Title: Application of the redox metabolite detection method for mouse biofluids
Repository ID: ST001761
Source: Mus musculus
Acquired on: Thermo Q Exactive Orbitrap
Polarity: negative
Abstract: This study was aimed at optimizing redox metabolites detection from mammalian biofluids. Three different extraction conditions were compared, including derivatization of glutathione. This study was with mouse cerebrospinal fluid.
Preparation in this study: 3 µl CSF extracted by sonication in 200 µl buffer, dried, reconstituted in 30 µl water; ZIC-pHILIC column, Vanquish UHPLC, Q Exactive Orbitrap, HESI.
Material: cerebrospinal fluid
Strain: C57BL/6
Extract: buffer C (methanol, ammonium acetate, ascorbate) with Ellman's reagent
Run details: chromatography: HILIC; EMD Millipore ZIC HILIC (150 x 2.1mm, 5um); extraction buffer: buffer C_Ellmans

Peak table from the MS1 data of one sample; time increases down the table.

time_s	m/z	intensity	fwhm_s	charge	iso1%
3	394.976	2.4e6	3	1	15
3	257.989	4.2e5	3	-	-
3	494.904	2.5e5	3	1	20
3	306.994	1.6e5	3	-	-
6	91.024	8.9e5	6	-	-
6	100.988	1.9e5	7	-	-
8	394.975	2.7e6	3	1	16
8	257.988	5.7e5	3	1	14
8	115.079	3.5e5	17	-	-
8	306.993	2.2e5	3	-	-
8	494.903	2.2e5	3	1	21
8	95.982	1.2e5	8	-	-
11	94.982	2.3e6	9	-	-
11	121.032	3.0e5	15	-	-
12	138.023	1.1e5	15	-	-
14	87.047	1.5e5	8	-	-
14	110.027	1.1e5	6	-	-
15	116.931	6.1e5	15	-	-
15	76.972	2.1e5	6	-	-
15	100.988	1.8e5	6	-	-
15	93.036	1.4e5	5	-	-
15	80.967	1.1e5	8	-	-
17	166.056	1.6e5	6	-	-
17	151.043	1.3e5	20	-	-
18	117.022	1.6e5	11	-	-
20	394.975	8.6e5	4	1	19
20	94.985	4.4e5	6	-	-
20	194.910	3.3e5	17	-	-
20	89.026	2.4e5	6	-	-
20	100.988	2.0e5	6	-	-
20	257.988	1.3e5	4	-	-
21	135.973	8.8e5	5	-	-
21	121.032	3.0e5	6	-	-
21	93.037	1.4e5	6	-	-
23	116.931	5.4e5	9	-	-
24	138.022	1.2e5	23	-	-
27	394.973	6.5e5	3	1	15
29	157.126	6.4e5	18	-	-
29	121.032	3.0e5	12	-	-
29	165.022	2.0e5	17	-	-
